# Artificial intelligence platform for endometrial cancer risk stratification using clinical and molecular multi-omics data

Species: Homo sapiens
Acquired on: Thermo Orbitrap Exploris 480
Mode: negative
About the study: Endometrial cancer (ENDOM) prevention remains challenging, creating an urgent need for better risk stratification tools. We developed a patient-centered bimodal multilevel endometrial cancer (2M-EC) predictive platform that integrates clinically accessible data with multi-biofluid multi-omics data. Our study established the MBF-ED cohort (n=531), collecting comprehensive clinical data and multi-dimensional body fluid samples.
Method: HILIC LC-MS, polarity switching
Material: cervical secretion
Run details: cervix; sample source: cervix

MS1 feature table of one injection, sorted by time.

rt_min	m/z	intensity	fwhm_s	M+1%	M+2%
3.96	155.010	4.5e5	6	-	-
3.96	300.193	2.4e5	5	-	-
3.96	244.072	1.5e5	5	-	-
3.98	186.046	2.1e6	8	-	-
3.98	170.985	2.6e5	9	-	-
3.98	176.013	2.4e5	7	-	-
3.98	821.809	2.3e5	11	-	-
3.99	89.030	1.2e6	9	-	-
3.99	263.059	7.3e5	7	-	-
3.99	222.011	7.1e5	7	-	-
3.99	89.031	6.5e5	6	-	-
3.99	263.104	6.2e5	5	-	-
3.99	298.990	6.0e5	9	-	-
3.99	99.926	3.5e5	8	-	-
3.99	148.991	3.4e5	7	-	-
3.99	341.036	3.0e5	5	-	-
3.99	778.813	2.4e5	19	-	-
3.99	496.304	2.1e5	7	-	-
4.00	111.020	1.2e6	8	-	-
4.00	241.119	9.5e5	6	-	-
4.00	102.020	8.3e5	15	-	-
4.00	877.876	1.9e5	8	-	-
4.00	883.841	1.4e5	6	-	-
4.01	171.028	1.4e6	14	-	-
4.01	119.947	2.0e5	21	-	-
4.01	187.002	1.8e5	12	-	-
4.01	325.184	1.7e5	9	-	-
4.04	146.966	6.1e5	45	-	-
4.04	259.112	2.3e5	5	-	-
4.05	407.280	2.5e5	6	-	-
4.05	300.040	2.3e5	15	-	-
4.05	135.895	1.6e5	3	-	-
4.06	214.109	7.1e5	6	-	-
4.06	132.013	1.4e5	5	-	-
4.08	211.109	2.6e5	21	-	-
4.09	357.240	3.6e5	6	20	-
4.09	848.826	2.5e5	12	-	-
4.09	170.119	2.1e5	6	-	-
4.11	90.028	2.9e6	7	-	-
4.12	103.040	2.9e6	6	-	-
4.12	230.140	2.1e6	6	13	-
4.12	155.046	1.8e5	14	-	-
4.13	160.062	1.4e5	8	-	-
4.14	781.813	4.0e5	6	-	-
4.15	808.832	5.8e5	7	-	-
4.15	129.019	3.4e5	8	-	-
4.18	127.001	3.1e5	19	-	-
4.18	407.075	2.9e5	5	-	-
4.18	257.044	2.0e5	11	-	-
4.18	99.009	1.9e5	11	-	-
4.18	201.058	1.9e5	7	-	-
4.19	95.025	3.4e5	82	-	-
4.19	192.043	2.2e5	5	-	-
4.20	235.040	4.0e5	7	-	-
4.20	127.002	3.1e5	5	-	-
4.21	101.025	1.3e6	3	-	-
4.22	73.030	6.4e5	9	-	-
4.22	167.013	3.4e5	6	-	-
4.22	100.004	2.6e5	71	-	-
4.22	232.119	2.6e5	9	-	-
4.22	879.804	1.4e5	17	-	-
4.23	101.024	1.6e6	4	-	-
4.23	263.628	4.7e5	6	29	-
4.23	371.230	2.6e5	5	-	-
4.23	235.109	1.6e5	6	-	-
4.24	528.264	2.3e5	5	38	-
4.24	258.135	2.1e5	5	-	-
4.24	126.996	1.6e5	60	-	-
4.25	103.040	2.6e6	6	6	-
4.25	692.451	1.8e5	6	-	-
4.25	201.125	1.5e5	6	-	-
4.26	231.027	2.1e6	6	9	-
4.26	188.021	1.3e6	7	-	-
4.26	204.016	6.2e5	7	-	-
4.26	165.005	4.5e5	6	-	-
4.26	86.025	2.5e5	67	-	-
4.28	202.109	1.7e6	8	9	-
4.28	73.030	1.1e6	3	8	-
4.28	186.006	2.2e5	7	-	-
4.28	327.094	1.8e5	33	-	-
4.28	160.027	1.5e5	6	-	-
4.29	261.125	2.2e5	4	-	-
4.29	820.821	2.1e5	57	-	-
4.29	102.010	1.6e5	7	-	-
4.29	568.268	1.6e5	4	-	-
4.30	152.072	2.2e5	18	-	-
4.30	161.011	1.7e5	6	-	-
4.30	189.025	1.4e5	7	-	-
4.30	143.108	1.4e5	35	-	-
4.31	102.020	8.3e5	11	-	-
4.31	151.061	4.8e5	7	-	-
4.31	263.097	1.9e5	25	-	-
4.31	457.236	1.6e5	7	-	-
4.31	546.282	1.5e5	6	-	-
4.32	73.030	1.1e6	7	8	-
4.32	524.300	7.3e5	6	30	-
4.32	87.009	6.3e5	10	-	-
4.32	544.268	5.0e5	7	30	-
4.32	491.091	1.5e5	9	-	-
4.33	103.040	2.8e6	7	-	-
4.33	242.140	1.5e6	6	13	-
4.33	522.284	1.1e6	6	26	-
4.33	345.156	1.0e6	7	22	-
4.33	243.062	9.7e5	8	15	-
4.33	664.420	4.4e5	6	37	-
4.33	105.989	2.4e5	56	-	-
4.33	435.252	2.4e5	6	-	-
4.33	437.268	1.9e5	7	32	-
4.35	326.093	8.1e5	42	-	-
4.35	342.019	7.6e5	38	13	96
4.35	245.086	5.4e5	33	16	-
4.35	119.035	5.0e5	5	-	-
4.35	343.224	2.0e5	5	-	-
4.35	520.268	1.6e5	5	-	-
4.37	75.009	1.1e6	5	-	-
4.37	153.031	1.7e5	10	-	-
4.38	154.051	6.4e5	38	-	-
4.38	755.820	5.2e5	33	26	-
4.38	227.104	3.4e5	6	14	-
4.38	110.061	2.8e5	34	-	-
4.38	781.967	2.0e5	6	-	-
4.38	390.006	1.9e5	39	-	-
4.38	89.028	1.5e5	4	-	-
4.39	619.289	1.2e6	5	30	-
4.39	754.951	1.9e5	7	-	-
4.40	621.303	2.6e5	5	35	-
4.40	488.009	2.4e5	7	-	-
4.40	200.093	1.7e5	8	-	-
4.42	597.305	6.2e5	5	33	-
4.42	111.082	3.1e5	7	-	-
4.42	636.388	2.6e5	5	34	-
4.42	258.135	1.9e5	5	-	-
4.43	116.929	9.9e5	9	-	-
4.43	78.919	3.3e5	56	-	-
4.43	194.080	3.0e5	7	-	-
4.43	254.101	2.4e5	6	-	-
4.44	101.024	2.6e6	9	-	-
4.44	101.061	5.5e5	65	-	-
4.44	595.289	5.2e5	6	37	-
4.45	116.035	1.3e6	9	6	-
4.45	112.052	4.1e5	8	-	-
4.45	221.012	3.5e5	5	-	-
4.45	853.834	3.4e5	12	40	-
4.45	231.135	2.7e5	7	-	-
4.45	817.858	1.5e5	10	-	-
4.47	212.024	1.6e6	9	-	-
4.47	75.009	1.2e6	8	-	-
4.47	819.819	1.1e6	62	-	-
4.47	183.016	9.8e5	9	-	-
4.47	571.289	7.1e5	5	31	-
4.47	880.853	5.2e5	12	23	-
4.47	808.831	2.0e5	11	-	-
4.47	837.828	1.7e5	45	-	-
4.47	811.823	1.7e5	5	-	-
4.48	103.040	1.3e6	5	-	-
4.48	74.025	6.4e5	21	-	-
4.48	216.124	5.9e5	5	13	-
4.48	258.029	5.3e5	7	-	-
4.48	127.001	2.6e5	24	-	-
4.48	190.072	1.5e5	7	-	-
4.49	73.030	6.0e5	8	-	-
4.49	608.357	4.9e5	5	31	-
4.49	838.842	3.9e5	7	28	-
4.49	656.071	1.6e5	6	-	-
4.50	88.040	6.3e5	4	-	-
4.50	602.041	3.5e5	6	-	-
4.50	357.062	2.7e5	5	21	-
4.50	629.054	2.6e5	7	-	-
4.50	90.981	2.0e5	46	-	-
4.50	274.070	1.8e5	7	-	-
4.50	99.009	1.5e5	15	-	-
4.51	101.024	2.6e6	9	6	-
4.51	464.302	5.4e5	5	31	-
4.51	238.093	5.3e5	8	-	-
4.51	109.041	2.9e5	74	-	-
4.52	207.051	3.1e5	7	-	-
4.53	158.939	5.0e5	54	-	-
4.53	206.155	4.8e5	101	-	-
4.53	837.745	1.6e5	46	-	-
4.54	116.929	1.4e6	5	-	-
4.54	130.051	1.2e6	7	6	-
4.54	88.040	9.4e5	5	-	-
4.54	117.929	1.9e5	10	-	-
4.55	142.051	2.9e5	9	-	-
4.56	74.025	5.5e5	7	-	-
4.59	283.078	3.2e5	9	-	-
4.60	249.049	2.3e5	7	-	-
4.60	194.906	2.1e5	12	-	-
4.61	116.929	1.4e6	9	-	-
4.61	256.059	9.7e5	13	10	38
4.62	75.009	1.2e6	8	-	-
4.62	115.004	4.2e5	11	-	-
4.63	745.948	2.5e6	6	22	38
4.63	147.045	6.9e5	7	15	-
4.63	772.967	5.0e5	6	23	-
4.63	754.956	3.7e5	7	-	-
4.63	225.065	2.5e5	6	-	-
4.63	773.833	1.7e5	21	-	-
4.64	203.083	1.7e6	6	14	-
4.64	691.961	1.0e6	6	21	-
